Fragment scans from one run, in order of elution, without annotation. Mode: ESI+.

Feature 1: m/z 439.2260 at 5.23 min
104.0716[0.465], 131.0663[0.313], 133.0815[1.000], 133.0887[0.359], 137.0961[0.356], 144.0733[0.670], 145.0788[0.648], 166.0841[0.627],
177.1212[0.903], 195.0596[0.346], 227.1238[0.432], 254.1783[0.302], 268.2272[0.410], 275.0639[0.367], 287.1619[0.324], 322.0569[0.659],
331.1757[0.443], 334.2158[0.400], 348.1826[0.367], 358.1049[0.454], 377.2148[0.346], 379.1161[0.400], 393.0798[0.324], 399.0519[0.692],
403.2050[0.929]

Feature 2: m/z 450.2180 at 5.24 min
352.2079[1.000]

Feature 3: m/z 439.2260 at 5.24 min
67.0219[0.257], 89.0597[1.000], 89.0660[0.333], 114.0938[0.371], 133.0838[0.701], 133.0891[0.618], 133.0948[0.364], 134.0942[0.235],
144.0807[0.464], 175.0418[0.285], 177.1075[0.285], 177.1140[0.264], 191.1170[0.513], 237.1283[0.300], 244.0604[0.321], 257.1526[0.221],
284.0595[0.250], 313.1551[0.314], 358.1025[0.235], 361.2003[0.635], 363.7628[0.692], 365.1885[0.314], 380.0577[0.292], 395.2127[0.407],
398.1802[0.285], 421.2315[0.392], 421.3576[0.471], 422.2206[0.371], 422.2519[0.221]

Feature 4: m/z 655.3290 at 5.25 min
235.1535[0.860], 480.2205[0.817], 556.7402[1.000], 634.4014[0.845]

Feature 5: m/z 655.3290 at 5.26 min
391.2085[1.000]

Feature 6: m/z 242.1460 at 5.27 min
71.0509[0.056], 77.0396[0.082], 78.9657[0.065], 79.0541[0.189], 79.0593[0.100], 81.0689[0.211], 83.0879[0.103], 84.0857[0.083],
96.0803[0.515], 96.0888[0.312], 97.0650[0.070], 98.0980[0.089], 100.0754[0.041], 100.1125[0.218], 114.0917[0.960], 115.0954[0.041],
124.0690[0.094], 124.0779[0.454], 125.0602[1.000], 125.0682[0.450], 126.0610[0.075], 142.0672[0.048], 142.0849[0.064], 142.0902[0.050],
168.1088[0.068], 173.1298[0.043], 179.0378[0.070], 182.1508[0.129], 184.1166[0.041], 187.1378[0.066], 196.1149[0.044], 196.1718[0.601],
197.1779[0.065], 199.1347[0.048], 214.1212[0.099], 242.1441[0.043]

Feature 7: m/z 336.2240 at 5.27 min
105.0724[0.088], 109.0970[0.109], 119.0874[0.155], 123.1149[0.088], 131.0912[0.445], 133.0997[0.096], 133.1058[0.169], 143.0802[0.100],
143.0895[0.090], 144.0417[0.102], 145.1016[0.090], 175.1156[0.090], 185.1165[0.168], 185.1288[0.100], 187.1136[0.299], 193.1326[0.098],
199.1494[0.103], 205.1140[0.127], 205.1250[0.415], 215.0370[0.100], 215.1418[0.250], 229.2043[0.232], 233.1274[0.086], 245.1954[0.131],
245.2052[0.130], 255.2121[0.201], 271.2073[0.180], 272.2032[0.168], 289.2172[1.000], 289.2305[0.252], 300.2279[0.340], 300.2442[0.467],
301.2280[0.121], 318.2350[0.169], 318.2466[0.348], 318.2589[0.258]

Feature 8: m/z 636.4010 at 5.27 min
89.0598[0.238], 89.0643[0.114], 89.0702[0.109], 100.0881[0.080], 133.0630[0.072], 133.0863[0.837], 175.0936[0.074], 175.1082[0.098],
177.1090[0.329], 177.1254[0.225], 187.1342[0.125], 195.1567[0.117], 221.1463[0.070], 249.0343[0.078], 283.1730[0.192], 308.2049[0.072],
341.1023[0.068], 363.2254[0.076], 363.2399[0.119], 402.8750[0.080], 443.0764[0.068], 468.3338[0.068], 492.7397[0.113], 503.0905[0.078],
510.1073[0.068], 519.2403[0.070], 532.2308[0.072], 549.1469[0.082], 555.0129[0.070], 574.1934[0.106], 585.3089[0.098], 598.1084[0.170],
619.1339[0.082], 619.3945[1.000], 620.0674[0.074], 620.3962[0.286]

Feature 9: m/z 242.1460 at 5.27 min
55.0551[0.031], 79.0533[0.085], 81.0668[0.032], 81.0764[0.135], 83.0821[0.077], 83.0873[0.073], 85.0307[0.037], 96.0850[0.526],
97.0675[0.187], 97.0837[0.098], 100.1061[0.036], 100.1169[0.122], 109.1071[0.036], 114.0925[0.641], 124.0759[0.239], 125.0622[1.000],
125.0862[0.062], 126.0611[0.065], 126.0711[0.039], 132.0818[0.033], 142.0896[0.163], 143.0886[0.056], 144.0166[0.042], 145.0859[0.049],
160.1028[0.039], 160.9899[0.036], 161.0725[0.040], 182.0949[0.049], 182.1573[0.031], 183.0710[0.080], 183.1210[0.059], 196.1691[0.332],
200.1449[0.034], 207.0932[0.055], 224.1383[0.031], 227.1670[0.033]

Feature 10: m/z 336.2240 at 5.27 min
95.0890[0.124], 97.1018[0.115], 119.0840[0.131], 125.0351[0.110], 131.0833[0.144], 131.0906[0.238], 135.1116[0.107], 135.1199[0.270],
145.0998[0.202], 147.1187[0.160], 149.1409[0.160], 157.1090[0.220], 163.1503[0.099], 171.1157[0.113], 187.1103[0.110], 193.1268[0.343],
205.1224[0.228], 206.1291[0.144], 209.1000[0.136], 217.1251[0.123], 243.2176[0.226], 255.0967[0.107], 255.2128[0.327], 255.2294[0.190],
257.2372[0.238], 271.2061[0.476], 289.2176[1.000], 290.2180[0.118], 293.1465[0.160], 300.2359[0.950], 301.1879[0.154], 301.2364[0.215],
305.0647[0.102], 318.2394[0.139], 319.2415[0.131], 319.2515[0.130]

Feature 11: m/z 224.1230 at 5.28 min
69.0718[0.069], 83.0887[0.074], 91.0547[0.082], 93.0725[0.085], 96.9393[0.061], 96.9441[0.139], 97.9490[0.136], 97.9710[0.571],
98.9751[0.056], 100.0393[0.069], 100.1115[0.060], 117.0731[0.053], 118.0800[0.053], 119.0824[0.065], 121.0288[0.060], 121.1016[0.060],
125.0589[0.090], 125.1241[0.056], 128.0455[0.069], 137.9638[0.087], 142.9099[0.105], 144.0895[0.065], 146.0931[0.100], 146.1016[0.083],
153.0521[0.089], 157.1024[0.062], 169.1056[0.058], 182.1136[0.071], 183.0974[0.058], 194.1010[0.076], 206.0974[0.056], 208.1149[1.000],
208.1428[0.089], 209.1212[0.615], 210.1312[0.082], 222.1441[0.189]

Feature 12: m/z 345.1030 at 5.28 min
91.0564[0.094], 106.0772[0.136], 110.0144[0.091], 123.0795[0.124], 125.0271[0.076], 131.0551[0.157], 131.9894[0.118], 141.0678[0.073],
145.1012[0.190], 159.0480[0.136], 160.0735[0.082], 162.0987[0.100], 163.0595[0.067], 166.0522[0.115], 172.1375[0.109], 175.0479[0.085],
176.1199[0.112], 178.0952[0.070], 181.0662[0.076], 193.1297[0.091], 198.0938[0.091], 207.0788[0.100], 209.1387[0.175], 214.1279[0.067],
229.1847[0.148], 230.1489[0.115], 257.0954[0.073], 259.0669[0.070], 271.0679[0.082], 273.1693[1.000], 282.9510[0.073], 285.0762[0.091],
295.1007[0.082], 299.1456[0.079], 304.1663[0.199], 310.1138[0.097]

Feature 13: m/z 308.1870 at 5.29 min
84.0475[0.062], 87.1011[0.050], 99.0445[0.105], 108.0818[0.040], 111.0504[0.059], 114.1004[0.078], 135.1183[0.038], 136.0757[0.044],
137.0902[0.043], 177.0553[0.038], 177.0839[0.052], 179.0601[0.077], 179.1342[0.201], 185.1346[0.040], 189.0123[0.041], 198.1258[0.040],
201.1249[0.046], 203.8137[0.066], 208.9219[0.038], 208.9777[0.038], 209.1603[0.040], 210.0678[0.043], 210.0832[0.072], 222.0730[0.046],
235.1252[0.038], 248.1436[0.043], 262.2122[0.139], 262.2204[0.089], 263.2234[0.062], 265.1012[0.047], 277.1407[0.044], 279.0721[0.046],
290.2130[1.000], 290.9998[0.062], 291.1477[0.059], 291.2158[0.258]

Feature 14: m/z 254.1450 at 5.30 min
77.0433[0.089], 79.0568[0.130], 81.0711[0.098], 81.0776[0.064], 84.0818[0.080], 91.0506[0.051], 91.0549[0.078], 100.1113[0.061],
102.0611[0.043], 108.0860[0.044], 109.0668[1.000], 110.0658[0.038], 110.0780[0.051], 121.0640[0.040], 121.1021[0.075], 123.0833[0.051],
126.0878[0.058], 126.0974[0.052], 136.0769[0.038], 137.0574[0.365], 137.0643[0.495], 147.0166[0.066], 147.0384[0.038], 148.1121[0.038],
163.0691[0.038], 172.0887[0.041], 178.0869[0.040], 183.0502[0.037], 193.0738[0.043], 196.1016[0.038], 199.0713[0.072], 201.0424[0.063],
208.1175[0.049], 226.1264[0.037], 236.1477[0.075], 236.1627[0.044]

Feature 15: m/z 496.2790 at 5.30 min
86.1011[0.022], 104.1039[0.080], 104.1117[0.041], 121.0398[0.021], 124.9995[0.038], 165.0603[0.040], 166.0608[0.027], 178.0501[0.021],
184.0722[1.000], 184.0851[0.155], 217.0375[0.041], 226.0930[0.022], 227.0730[0.023], 257.1996[0.023], 258.0581[0.020], 286.1146[0.023],
310.1224[0.020], 338.2131[0.022], 340.3297[0.026], 352.1074[0.022], 378.0459[0.023], 380.1738[0.028], 389.0975[0.023], 453.2506[0.021],
461.2814[0.033], 478.2071[0.026], 478.2993[0.039]

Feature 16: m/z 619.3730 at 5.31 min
89.0570[0.145], 89.0636[0.325], 120.0813[0.071], 133.0869[1.000], 143.1037[0.123], 144.1163[0.055], 163.1047[0.059], 174.0334[0.071],
175.0971[0.055], 177.1114[0.357], 178.1273[0.052], 227.1455[0.059], 229.1080[0.064], 239.1510[0.073], 240.1195[0.066], 241.1690[0.093],
259.0690[0.071], 263.0770[0.112], 268.1767[0.092], 283.1852[0.055], 302.1320[0.064], 313.1218[0.154], 437.2254[0.066], 469.3008[0.078],
469.3478[0.088], 483.2353[0.055], 502.1832[0.057], 516.9954[0.066], 544.1285[0.109], 555.2853[0.059], 555.3398[0.067], 561.1926[0.085],
561.2185[0.126], 573.3987[0.057], 603.3052[0.079], 619.3736[0.139]

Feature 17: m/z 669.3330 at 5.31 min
81.9425[0.008], 154.0521[0.014], 174.0725[0.017], 184.1012[0.009], 282.1310[0.008], 325.1325[0.009], 327.2587[0.009], 347.2954[0.015],
361.0924[0.012], 370.0744[0.015], 391.2086[0.007], 411.2210[0.011], 412.1512[0.012], 415.2852[0.009], 426.2545[0.008], 429.1260[0.009],
447.1503[0.012], 467.1565[0.012], 475.1134[0.019], 489.0219[0.010], 489.3199[0.010], 499.1430[0.008], 517.1374[0.011], 525.1991[0.008],
536.6756[0.008], 539.5646[0.008], 552.1890[0.008], 590.3419[0.007], 591.3945[0.008], 599.2811[0.008], 611.3295[0.041], 634.3536[0.007],
641.2930[0.009], 651.2877[0.008], 651.3353[0.008], 669.3369[1.000]

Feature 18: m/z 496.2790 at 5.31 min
60.0834[0.026], 104.1028[0.041], 104.1115[0.041], 109.0480[0.029], 124.9938[0.026], 125.0002[0.024], 132.0653[0.025], 149.0596[0.034],
160.0654[0.033], 170.9774[0.029], 173.1410[0.053], 179.0794[0.074], 184.0736[1.000], 185.0757[0.098], 211.1480[0.032], 238.0609[0.026],
242.0607[0.032], 248.1264[0.025], 293.0568[0.026], 296.1580[0.027], 297.1625[0.030], 303.1777[0.038], 313.2353[0.034], 316.2798[0.031],
318.2221[0.026], 320.0359[0.055], 356.2046[0.030], 365.1869[0.044], 397.1646[0.048], 417.2931[0.033], 420.1259[0.035], 434.1411[0.026],
437.2559[0.026], 456.0498[0.026], 456.1307[0.029], 494.2695[0.029]

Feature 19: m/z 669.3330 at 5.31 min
158.0507[0.017], 173.0642[0.020], 174.0297[0.013], 234.1178[0.013], 292.0546[0.018], 305.1443[0.016], 319.1895[0.013], 326.1816[0.021],
344.0963[0.023], 349.1575[0.015], 352.0938[0.029], 359.1018[0.017], 382.2311[0.013], 390.1672[0.013], 414.2985[0.013], 451.1927[0.016],
466.7358[0.013], 469.1124[0.014], 469.2828[0.021], 487.3588[0.016], 499.1734[0.014], 501.1514[0.023], 503.6938[0.012], 517.8807[0.019],
524.3689[0.012], 556.2886[0.013], 570.2977[0.014], 584.1895[0.012], 637.1647[0.017], 638.8772[0.035], 642.7708[0.014], 643.5654[0.023],
652.3968[0.012], 656.8882[0.014], 666.7946[0.012], 669.3295[1.000]

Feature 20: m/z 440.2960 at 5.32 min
84.0812[0.173], 86.0972[0.433], 129.1030[1.000], 129.1112[0.391], 157.1301[0.161], 157.1373[0.174], 157.1473[0.062], 158.1337[0.061],
158.1501[0.103], 169.1798[0.059], 185.1296[0.358], 185.1386[0.069], 185.1648[0.155], 197.1647[0.068], 199.1760[0.082], 213.1584[0.084],
227.1750[0.065], 227.1897[0.082], 242.1815[0.256], 242.1929[0.242], 252.1757[0.095], 260.1978[0.070], 298.2138[0.166], 298.2304[0.117],
323.2465[0.138], 324.2382[0.074], 334.7729[0.066], 337.2594[0.062], 342.2300[0.068], 355.2795[0.083], 361.2699[0.087], 369.2480[0.127],
369.7782[0.086], 371.2807[0.077], 379.2915[0.071], 426.3197[0.075]

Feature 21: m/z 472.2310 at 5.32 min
114.0935[0.836], 299.2135[0.836], 317.2129[0.967], 391.0257[0.967], 425.2755[1.000]

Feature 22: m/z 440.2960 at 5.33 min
72.0818[0.136], 84.0773[0.174], 84.0837[0.245], 86.0981[0.397], 98.1007[0.077], 114.0897[0.084], 121.1067[0.075], 129.1033[1.000],
157.1360[0.280], 157.1424[0.109], 158.1406[0.075], 167.1632[0.069], 185.1294[0.323], 185.1639[0.094], 197.1697[0.079], 213.1553[0.110],
235.1867[0.080], 242.1847[0.248], 242.1964[0.075], 244.2083[0.087], 252.1779[0.075], 270.1835[0.146], 282.0552[0.068], 315.2452[0.097],
324.2350[0.078], 334.2649[0.097], 341.2761[0.087], 348.2772[0.097], 369.2885[0.084], 369.7985[0.170], 370.2914[0.128], 383.3092[0.219],
383.7722[0.076], 398.2873[0.085], 426.3164[0.105], 431.3347[0.078]

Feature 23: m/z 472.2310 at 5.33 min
472.2563[1.000], 472.3148[0.007]

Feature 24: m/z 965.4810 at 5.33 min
129.0783[0.008], 191.1102[0.007], 221.0163[0.009], 349.1158[0.007], 434.1369[0.007], 495.2483[0.009], 580.2167[0.007], 601.2096[0.009],
646.2299[0.008], 652.3422[0.009], 704.6282[0.010], 754.2650[0.018], 768.3660[0.008], 768.6855[0.008], 777.1265[0.010], 803.2578[0.012],
804.9928[0.013], 809.1275[0.012], 839.7230[0.019], 853.4288[0.008], 855.2044[0.011], 876.3676[0.007], 878.8116[0.008], 885.7991[0.015],
887.9100[0.009], 901.2209[0.013], 912.7471[0.008], 913.4442[0.012], 931.2457[0.012], 937.4888[0.012], 944.3251[0.014], 948.2842[0.012],
951.4358[0.012], 956.4113[0.008], 957.3736[0.008], 965.4714[1.000]

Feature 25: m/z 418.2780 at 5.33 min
99.0413[0.333], 108.0169[0.381], 112.1151[0.571], 127.0786[0.365], 137.0588[0.667], 160.1212[0.540], 174.0904[0.381], 197.0365[0.444],
215.1090[0.333], 219.0480[0.651], 221.1291[0.333], 231.1082[0.381], 244.1866[0.381], 248.0504[0.397], 257.0282[0.524], 263.0916[0.381],
266.0768[0.444], 270.0893[0.460], 275.7397[1.000], 277.2170[0.349], 278.0934[0.936], 284.0637[0.968], 287.1638[0.397], 303.2112[0.476],
308.1141[0.603], 318.9736[0.349], 321.2088[0.349], 330.0704[0.349], 359.2316[0.524], 364.2162[0.825], 375.2363[0.603], 377.1533[0.571],
377.1965[0.397], 378.1936[0.349], 401.2341[0.714], 402.1890[0.381]

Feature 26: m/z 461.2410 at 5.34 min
89.0570[1.000], 89.0655[0.153], 122.0615[0.360], 127.0509[0.208], 133.0839[0.686], 133.0918[0.322], 136.0621[0.152], 144.0758[0.341],
145.0841[0.143], 149.0606[0.203], 163.1210[0.203], 177.0534[0.175], 177.1086[0.263], 237.1401[0.152], 239.1818[0.208], 247.1527[0.254],
255.0938[0.189], 265.1545[0.226], 267.2173[0.231], 277.2056[0.355], 287.1534[0.212], 311.1955[0.161], 329.2163[0.212], 347.1924[0.249],
348.6509[0.208], 380.2110[0.195], 388.3109[0.175], 400.1032[0.143], 443.2570[0.627], 443.2899[0.323], 444.2741[0.558], 456.3893[0.138]

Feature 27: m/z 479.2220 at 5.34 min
81.0706[0.227], 126.0932[0.227], 159.1223[0.353], 173.0805[0.286], 207.0734[0.227], 208.0660[0.445], 217.0380[0.235], 217.0490[0.220],
233.0768[0.252], 237.0960[0.311], 245.1574[0.412], 249.9618[0.269], 258.1530[0.437], 265.1065[1.000], 271.1063[0.235], 308.0337[0.420],
338.0769[0.235], 357.0884[0.412], 365.2280[0.244], 390.2286[0.361], 401.1299[0.311], 407.0576[0.252], 407.2600[0.386], 422.1038[0.252],
450.2240[0.361], 450.2521[0.563], 450.7411[0.303], 457.1424[0.269], 461.1568[0.336], 461.2279[0.339], 461.2488[0.303], 462.2043[0.361],
462.2616[0.488]

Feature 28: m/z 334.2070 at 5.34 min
109.0835[0.147], 115.0586[0.216], 123.1138[0.187], 123.1217[0.269], 135.1165[0.183], 145.1039[0.159], 155.1307[0.143], 157.1075[0.244],
159.1147[0.198], 159.1217[0.165], 161.1339[0.147], 163.0763[0.289], 165.1015[0.379], 168.0728[0.179], 175.1499[0.126], 176.1449[0.182],
177.0864[0.161], 193.0954[0.187], 194.1328[0.163], 194.1638[0.151], 197.1395[0.143], 201.1365[0.122], 204.1738[0.134], 216.1195[0.163],
222.1866[0.159], 243.2072[0.143], 247.1750[0.134], 253.1165[0.248], 253.1583[0.159], 257.0261[0.147], 263.1696[0.126], 298.2146[0.151],
298.2261[0.273], 299.1999[0.200], 316.2266[1.000], 317.1981[0.216]

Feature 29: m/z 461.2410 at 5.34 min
67.0148[0.269], 89.0614[1.000], 105.0754[0.242], 130.0498[0.430], 133.0855[0.815], 133.0923[0.811], 144.0749[0.436], 144.0812[0.445],
148.0625[0.552], 166.0842[0.740], 171.1036[0.235], 175.1048[0.316], 177.1070[0.418], 177.1161[0.484], 188.1013[0.289], 223.0146[0.235],
282.1190[0.363], 283.1228[0.235], 311.0971[0.249], 311.2015[0.222], 317.1880[0.404], 362.1870[0.282], 366.0335[0.222], 370.2769[0.363],
374.2456[0.282], 391.1980[0.814], 419.2357[0.269], 426.2657[0.336], 427.2819[0.235], 443.2437[0.235], 461.2411[0.594]

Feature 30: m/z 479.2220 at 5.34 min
121.1029[0.323], 149.0217[0.415], 162.0411[0.184], 163.0623[0.184], 175.1127[0.623], 176.0492[0.223], 180.0362[0.254], 196.0961[0.184],
229.0504[0.500], 237.1316[0.238], 255.0102[0.184], 265.1096[1.000], 265.1238[0.292], 277.1088[0.184], 279.2138[0.192], 282.0682[0.184],
283.1812[0.254], 286.0656[0.246], 287.1819[0.208], 287.2108[0.231], 302.1143[0.208], 309.1148[0.215], 312.1551[0.192], 315.2506[0.223],
315.7210[0.262], 356.1046[0.362], 374.2290[0.507], 405.2009[0.377], 415.1328[0.608], 425.2702[0.215], 435.1200[0.208], 439.1534[0.300],
444.2895[0.208], 450.2480[0.823], 450.7354[0.262], 461.2264[0.331]

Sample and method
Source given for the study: cover crops
Preparation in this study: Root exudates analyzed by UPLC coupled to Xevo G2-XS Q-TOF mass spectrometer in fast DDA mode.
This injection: material: root exudate
Title: CoverCrop RootExudates LCMS/MS DDA
Keywords: cover crops
Repository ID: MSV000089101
